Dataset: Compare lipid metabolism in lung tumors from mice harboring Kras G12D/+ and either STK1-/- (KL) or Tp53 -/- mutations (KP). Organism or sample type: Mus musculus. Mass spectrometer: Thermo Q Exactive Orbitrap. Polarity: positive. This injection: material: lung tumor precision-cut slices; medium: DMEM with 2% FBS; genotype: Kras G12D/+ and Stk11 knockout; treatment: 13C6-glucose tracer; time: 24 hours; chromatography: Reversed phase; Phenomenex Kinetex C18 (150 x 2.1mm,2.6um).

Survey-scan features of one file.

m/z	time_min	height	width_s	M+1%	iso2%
724.451	5.90	7.7e5	5	39	-
304.300	5.91	6.1e6	8	22	-
680.425	5.91	1.2e6	5	33	8
600.468	5.92	2.2e6	5	32	6
355.284	5.92	1.0e6	9	22	-
556.442	5.93	3.9e6	5	28	6
377.197	5.93	3.5e6	5	17	5
297.240	5.93	2.4e6	5	15	-
704.515	5.93	1.8e6	5	37	10
399.179	5.93	1.5e6	6	19	-
636.398	5.93	1.4e6	5	35	7
341.305	5.93	1.2e6	24	-	-
355.215	5.94	7.1e6	5	17	4
292.284	5.94	4.4e6	5	18	-
372.241	5.94	2.0e6	5	17	6
484.384	5.94	9.8e5	7	26	-
512.416	5.94	6.0e6	5	31	5
592.372	5.94	1.8e6	5	29	5
517.371	5.94	6.9e5	5	24	-
548.346	5.95	3.0e6	5	22	4
473.345	5.95	1.2e6	6	28	-
363.310	5.96	6.4e6	5	22	2
421.223	5.96	5.9e6	5	19	5
660.489	5.96	3.2e6	5	36	7
429.318	5.96	2.3e6	5	25	-
407.336	5.96	1.4e6	5	27	-
443.205	5.96	1.3e6	5	18	-
385.292	5.96	1.2e6	5	24	-
341.266	5.96	1.2e6	5	20	-
321.263	5.96	1.2e6	7	18	-
440.358	5.96	9.8e5	8	20	-
465.249	5.97	3.3e6	5	19	4
399.241	5.97	1.5e6	5	20	-
443.267	5.97	8.1e5	5	22	-
366.300	5.98	3.0e6	7	21	-
384.311	6.00	9.0e5	19	-	-
616.463	6.01	4.3e6	5	34	6
368.316	6.01	1.9e6	28	23	3
437.374	6.01	1.4e6	5	29	5
343.154	6.01	1.1e6	6	18	-
365.136	6.01	7.0e5	6	24	-
277.237	6.02	1.6e6	7	17	-
299.258	6.03	1.5e6	32	-	-
274.274	6.03	9.8e5	7	16	-
269.247	6.03	9.2e5	6	16	-
396.332	6.03	7.6e5	8	18	-
288.253	6.05	1.9e6	6	16	-
335.165	6.05	1.8e6	7	17	5
572.437	6.06	4.5e6	5	30	5
490.293	6.06	2.1e6	5	23	4
357.147	6.06	1.3e6	8	18	4
441.369	6.07	3.4e6	5	28	4
463.350	6.07	7.8e5	5	22	-
413.230	6.08	1.2e6	5	17	-
440.268	6.09	1.0e6	5	17	-
528.411	6.10	4.3e6	5	28	4
299.269	6.12	9.4e5	9	19	-
564.319	6.15	7.0e5	5	26	-
484.384	6.15	3.8e6	6	27	5
546.309	6.15	1.6e6	5	26	5
321.240	6.16	9.4e5	29	-	-
291.253	6.17	7.4e5	9	20	-
489.298	6.18	2.4e6	6	22	3
355.224	6.20	2.2e6	6	19	-
417.336	6.21	4.5e6	5	28	3
440.358	6.22	3.8e6	5	20	3
421.232	6.22	2.1e6	5	18	-
354.231	6.22	1.1e6	5	16	39
299.162	6.22	9.8e5	5	12	-
533.336	6.22	8.4e5	4	29	-
289.154	6.22	1.9e6	6	12	-
337.273	6.23	1.4e6	6	20	-
382.295	6.23	8.4e5	15	25	-
361.222	6.24	5.5e6	5	20	2
383.204	6.24	1.4e6	6	22	-
335.125	6.24	9.8e5	6	21	-
313.143	6.25	2.3e6	5	22	-
259.154	6.25	1.3e6	5	14	-
361.273	6.25	9.6e5	6	21	-
579.293	6.25	7.8e5	6	25	-
458.292	6.26	1.5e6	5	24	-
476.303	6.26	1.4e6	5	21	-
621.303	6.26	1.1e6	5	30	8
498.285	6.26	8.7e5	5	25	-
385.273	6.26	8.3e5	5	32	-
643.285	6.26	8.2e5	5	34	-
304.289	6.26	7.2e5	6	22	-
459.354	6.26	6.7e5	9	19	-
603.293	6.27	2.0e6	5	28	7
627.293	6.27	8.4e5	5	38	-
440.282	6.27	6.5e5	5	27	-
718.531	6.28	7.0e5	5	39	-
396.332	6.29	2.8e6	5	19	-
492.308	6.29	1.6e6	5	26	-
339.157	6.29	1.0e6	5	13	-
330.264	6.29	7.8e5	5	15	-
379.305	6.29	6.8e5	5	19	-
279.159	6.29	6.4e6	7	18	-
471.318	6.29	3.6e6	5	23	9
301.141	6.29	3.5e6	6	17	-
490.290	6.29	1.1e6	5	26	-
481.352	6.29	1.1e6	5	47	-
570.283	6.29	1.0e6	6	33	-
546.283	6.29	1.0e6	6	28	-
483.359	6.29	9.5e5	5	26	-
281.247	6.29	9.3e5	12	17	-
480.348	6.29	7.2e5	5	-	-
474.309	6.29	6.7e5	5	22	-
305.247	6.30	8.8e5	5	23	-
479.345	6.30	8.6e5	5	-	-
478.342	6.30	6.6e5	5	-	-
273.185	6.31	3.6e6	7	20	-
674.505	6.32	1.3e6	5	37	6
339.289	6.32	1.1e6	7	21	-
596.356	6.33	1.3e6	5	27	7
371.164	6.33	6.6e5	3	23	-
335.279	6.35	1.8e6	6	19	-
349.181	6.35	1.4e6	8	17	5
352.306	6.35	1.3e6	6	20	-
509.287	6.36	1.2e6	5	26	-
630.478	6.37	2.1e6	5	32	8
539.277	6.37	1.5e6	5	33	8
557.287	6.37	1.4e6	5	31	5
491.277	6.37	1.1e6	5	26	-
579.269	6.37	9.9e5	5	28	-
430.375	6.37	9.8e5	7	23	-
515.277	6.37	7.4e5	5	26	-
393.309	6.38	6.9e6	7	22	4
610.371	6.38	1.8e6	5	30	7
348.290	6.40	1.4e6	5	25	-
355.284	6.42	7.0e5	33	-	-
586.452	6.42	3.4e6	6	31	7
291.253	6.43	2.5e6	6	17	-
308.279	6.43	7.9e5	6	19	-
542.324	6.45	1.1e6	5	27	-
416.337	6.46	4.0e6	6	21	3
476.335	6.46	1.2e6	6	-	-
299.306	6.46	1.1e6	9	-	-
490.290	6.47	6.2e6	5	25	5
481.352	6.47	3.0e6	5	45	-
483.359	6.47	2.5e6	5	18	-
480.348	6.47	1.9e6	5	-	-
478.342	6.47	1.7e6	5	-	-
477.338	6.47	1.3e6	5	-	-
485.365	6.47	1.2e6	5	-	-
474.328	6.47	8.3e5	5	-	-
479.345	6.48	2.3e6	5	-	-
493.300	6.48	1.3e6	5	24	7
475.332	6.48	8.4e5	5	-	-
542.426	6.49	4.1e6	5	28	5
555.293	6.49	3.7e6	5	26	5
558.303	6.49	1.3e6	5	20	-
595.285	6.49	1.2e6	5	28	8
573.303	6.50	1.9e6	5	24	8
431.395	6.50	6.7e5	5	23	-
372.347	6.51	2.6e6	5	24	4
394.329	6.51	1.6e6	6	20	-
354.336	6.51	1.5e6	5	21	-
276.290	6.52	2.5e6	5	17	-
356.246	6.52	1.2e6	5	18	-
281.245	6.52	1.0e6	5	-	-
398.326	6.53	4.2e6	8	23	3
497.334	6.53	3.3e6	7	21	-
638.403	6.53	8.7e5	6	34	-
496.330	6.55	1.0e6	7	-	-
498.400	6.56	3.7e6	5	26	4
542.324	6.59	3.0e6	5	31	6
584.473	6.61	8.7e5	5	31	-
352.321	6.62	3.9e6	18	23	3
303.289	6.62	3.8e6	5	16	-
392.313	6.62	3.2e6	20	22	-
485.287	6.62	2.9e6	5	24	4
383.246	6.62	2.6e6	5	17	3
320.316	6.62	2.4e6	5	21	-
313.274	6.62	2.2e6	6	19	3
540.447	6.62	1.9e6	5	31	5
507.269	6.62	1.6e6	5	26	-
429.380	6.62	1.6e6	20	-	-
473.297	6.62	1.2e6	5	15	7
518.324	6.62	1.2e6	7	29	10
449.266	6.62	1.2e6	4	21	-
491.308	6.62	1.2e6	5	-	-
400.273	6.62	1.2e6	5	18	-
405.228	6.62	1.2e6	5	22	-
452.277	6.62	7.6e5	7	-	-
316.284	6.62	7.0e5	5	-	-
620.403	6.62	6.6e5	5	33	-
454.374	6.63	3.3e6	5	24	5
467.277	6.63	3.0e6	5	22	-
652.418	6.63	1.1e6	6	31	10
433.331	6.63	7.4e5	6	32	-
496.420	6.64	3.3e6	5	27	4
576.377	6.64	1.2e6	5	28	-
303.232	6.64	6.5e5	8	22	-
488.325	6.65	5.1e6	5	25	4
364.342	6.65	4.6e6	5	21	2
444.299	6.65	3.7e6	5	21	5
347.315	6.65	3.7e6	5	23	-
532.351	6.65	3.6e6	5	24	4
408.368	6.65	3.6e6	5	24	3
452.394	6.65	3.5e6	5	22	3
391.342	6.65	1.8e6	5	20	-
449.254	6.65	1.7e6	5	17	-
339.289	6.65	1.1e6	7	23	-
493.281	6.65	1.0e6	5	-	-
457.350	6.65	8.2e5	5	29	-
351.298	6.66	9.3e5	6	19	-
500.277	6.67	1.7e6	5	23	5
581.308	6.69	8.0e5	5	34	-
487.356	6.70	2.3e6	5	28	4
482.324	6.70	1.5e6	6	24	-
509.374	6.70	9.1e5	5	43	-
511.381	6.70	7.6e5	5	20	-
410.347	6.70	2.5e6	6	21	3
507.367	6.70	7.1e5	5	-	-
546.400	6.71	8.8e5	6	30	-
403.232	6.72	3.0e6	5	20	2
329.159	6.72	1.4e6	5	15	-
385.178	6.72	6.4e5	8	20	-
354.336	6.73	1.8e6	5	20	-
524.298	6.73	1.3e6	7	26	6
519.316	6.73	1.2e6	8	22	-
363.196	6.73	8.6e5	8	-	-
431.395	6.73	7.8e5	5	24	-
324.290	6.73	6.9e5	13	22	-
372.347	6.74	4.1e6	5	24	3
666.434	6.75	4.1e6	5	35	8
394.329	6.75	2.2e6	5	25	-
442.353	6.75	8.9e5	6	38	-
688.416	6.75	8.5e5	5	36	9
397.331	6.75	6.9e5	13	24	-
669.444	6.76	7.9e5	5	34	12
370.331	6.76	6.1e6	21	23	2
348.290	6.76	1.7e6	6	-	-
445.309	6.77	7.3e5	5	27	-
452.277	6.78	2.4e6	7	26	3
349.294	6.78	1.5e6	5	17	-
644.494	6.78	6.7e5	5	39	-
366.321	6.79	1.2e6	5	19	-
502.374	6.79	8.6e5	7	29	-
533.285	6.80	7.5e5	5	23	-
493.293	6.81	1.0e6	5	-	-
511.303	6.82	1.1e6	5	27	-
424.342	6.83	5.1e6	5	26	4
559.324	6.83	1.4e6	5	28	5
545.333	6.83	1.0e6	5	22	-
542.322	6.84	3.9e6	6	28	-
313.321	6.85	2.8e6	14	-	-
332.321	6.85	9.6e5	7	22	-
600.468	6.85	9.5e5	5	35	8
566.322	6.86	3.7e6	6	31	-
571.350	6.86	2.7e6	5	24	4
448.342	6.86	2.2e6	5	25	4
590.322	6.86	1.9e6	5	36	6
454.329	6.86	1.2e6	5	21	-
398.326	6.86	9.4e5	7	23	-
569.332	6.86	8.6e5	6	26	-
574.340	6.87	2.1e6	5	28	6
592.350	6.87	1.1e6	5	26	-
485.334	6.88	9.5e5	6	24	-
614.332	6.88	7.1e5	5	29	-
482.324	6.89	4.9e6	6	26	4
509.337	6.89	2.1e6	6	25	4
504.306	6.89	8.5e5	5	24	-
305.269	6.90	1.7e6	5	17	-
556.442	6.91	1.3e6	6	33	6
517.330	6.92	2.9e6	6	24	4
478.293	6.92	2.8e6	5	26	4
481.303	6.93	6.6e5	5	18	-
526.293	6.95	6.6e6	6	30	6
505.302	6.95	1.5e6	5	24	-
382.262	6.95	1.3e6	5	17	-
524.275	6.96	2.2e6	5	26	-
529.303	6.96	1.4e6	6	24	5
548.275	6.96	1.1e6	5	27	7
445.308	6.97	4.1e6	5	21	3
348.274	6.97	1.2e6	5	18	-
311.294	6.97	1.7e6	5	22	-
417.336	6.98	7.2e5	5	31	-
326.378	6.99	6.0e6	9	23	3
512.416	6.99	2.0e6	5	29	4
471.379	6.99	1.1e6	5	24	-
261.242	6.99	1.1e6	5	14	-
504.334	7.00	2.6e6	5	24	5
486.324	7.00	2.6e6	5	25	4
545.333	7.00	1.7e6	7	-	-
593.331	7.00	1.1e6	6	27	-
332.321	7.00	1.1e6	5	19	17
526.315	7.00	1.0e6	4	26	-
590.321	7.01	5.7e6	6	31	7
468.314	7.01	8.7e5	5	25	-
569.332	7.03	1.9e6	6	32	-
558.295	7.03	8.0e5	6	31	-
582.295	7.04	7.2e5	6	37	-
390.298	7.08	3.4e6	7	21	-
468.389	7.08	2.4e6	5	25	3
427.364	7.08	1.7e6	8	25	-
350.305	7.09	3.4e6	9	-	-
548.274	7.10	2.4e6	6	31	5
570.355	7.10	1.6e6	5	-	-
529.302	7.11	3.3e6	5	26	5
481.303	7.11	1.3e6	5	27	-
422.324	7.11	1.0e6	7	30	-
410.375	7.11	7.9e5	5	30	-
524.274	7.11	3.4e6	7	27	-
505.302	7.11	3.4e6	5	23	-
351.308	7.11	8.8e5	9	11	-
405.263	7.11	8.8e5	6	24	-
412.382	7.11	8.4e5	6	-	-
414.389	7.11	7.3e5	5	20	-
510.386	7.12	2.2e6	6	-	-
515.403	7.12	1.4e6	6	-	-
513.396	7.13	3.5e6	6	18	-
509.383	7.13	3.3e6	5	-	-
508.379	7.13	2.1e6	6	-	-
507.376	7.13	2.0e6	5	-	-
506.373	7.13	1.6e6	5	-	-
508.339	7.13	1.2e6	7	29	10
555.388	7.13	1.1e6	6	27	-
511.390	7.14	4.0e6	6	44	-
521.332	7.14	2.9e6	7	23	4
534.295	7.14	1.6e6	7	28	8
505.369	7.14	1.1e6	6	-	-
504.365	7.14	9.3e5	5	-	-
377.235	7.15	1.1e6	5	22	-
424.363	7.17	2.6e6	5	22	-
289.323	7.17	1.9e6	9	16	-
283.282	7.17	6.5e5	9	-	-
546.355	7.18	1.8e6	5	30	6
528.308	7.19	1.1e6	6	26	-
326.305	7.19	9.7e5	20	22	-
300.290	7.20	3.7e6	9	20	2
282.279	7.20	3.6e6	9	-	-
307.333	7.20	2.2e6	10	-	-
402.357	7.22	8.9e5	7	27	-
476.275	7.22	8.3e5	5	20	-
454.293	7.23	5.2e6	5	22	4
457.303	7.23	1.7e6	5	17	4
580.361	7.24	3.8e6	6	31	6
381.336	7.24	6.8e5	7	28	-
351.229	7.25	5.4e6	5	25	3
421.340	7.25	2.0e6	5	22	15
329.247	7.25	9.3e5	5	24	-
296.295	7.25	6.7e5	5	21	-
594.376	7.26	5.6e6	6	34	7
597.386	7.26	1.4e6	6	29	-
660.468	7.26	1.1e6	5	44	14
648.385	7.26	8.8e5	5	31	-
665.423	7.26	8.1e5	4	46	12
580.493	7.26	6.8e5	5	38	-
380.337	7.27	1.8e6	5	10	-
411.287	7.27	1.2e6	5	24	-
592.337	7.27	9.2e5	4	30	-
570.355	7.28	5.3e6	4	29	7
601.334	7.28	1.9e6	4	31	-
258.279	7.28	1.9e6	6	18	-
363.310	7.28	1.6e6	5	24	-
573.365	7.28	1.3e6	4	27	10
623.316	7.28	1.1e6	4	32	10
341.305	7.28	7.9e5	9	24	-
583.324	7.29	3.9e6	4	32	10
586.334	7.29	9.0e5	5	29	20
403.320	7.30	1.1e6	5	29	-
515.403	7.33	4.7e6	6	8	-
504.365	7.33	2.3e6	6	-	-
508.379	7.34	6.5e6	6	-	-
507.376	7.34	6.1e6	6	-	-
506.373	7.34	4.6e6	6	-	-
526.313	7.34	3.8e6	8	28	7
505.369	7.34	2.9e6	7	-	-
503.362	7.34	1.8e6	6	-	-
444.368	7.34	9.3e5	11	-	-
478.329	7.35	1.3e6	6	31	12
515.313	7.35	9.8e5	7	61	-
404.316	7.35	7.8e5	6	31	-
522.335	7.36	1.5e6	9	-	-
533.371	7.37	8.3e5	9	-	-
528.308	7.38	3.4e6	6	33	-
322.274	7.38	8.9e5	5	18	-
535.378	7.38	6.6e5	10	-	-
521.331	7.38	5.8e6	9	-	-
525.365	7.38	3.7e6	6	22	10
534.295	7.38	3.4e6	9	27	9
546.355	7.38	3.4e6	6	33	7
555.388	7.40	1.7e6	10	30	-
319.284	7.40	1.7e6	6	23	-
336.311	7.40	8.9e5	5	23	-
549.365	7.40	7.1e5	7	36	-
315.174	7.41	1.6e6	5	29	-
336.326	7.42	7.1e6	7	23	2
319.299	7.43	7.0e5	7	29	-
513.318	7.43	6.5e5	5	31	-
622.408	7.44	3.8e6	9	29	-
476.275	7.44	3.0e6	6	24	5
475.297	7.44	1.8e6	5	32	11
309.349	7.44	1.5e6	13	-	-
469.343	7.44	1.3e6	5	37	-
471.350	7.44	1.1e6	5	-	-
376.318	7.44	1.0e6	7	20	-
492.324	7.44	8.7e5	5	32	22
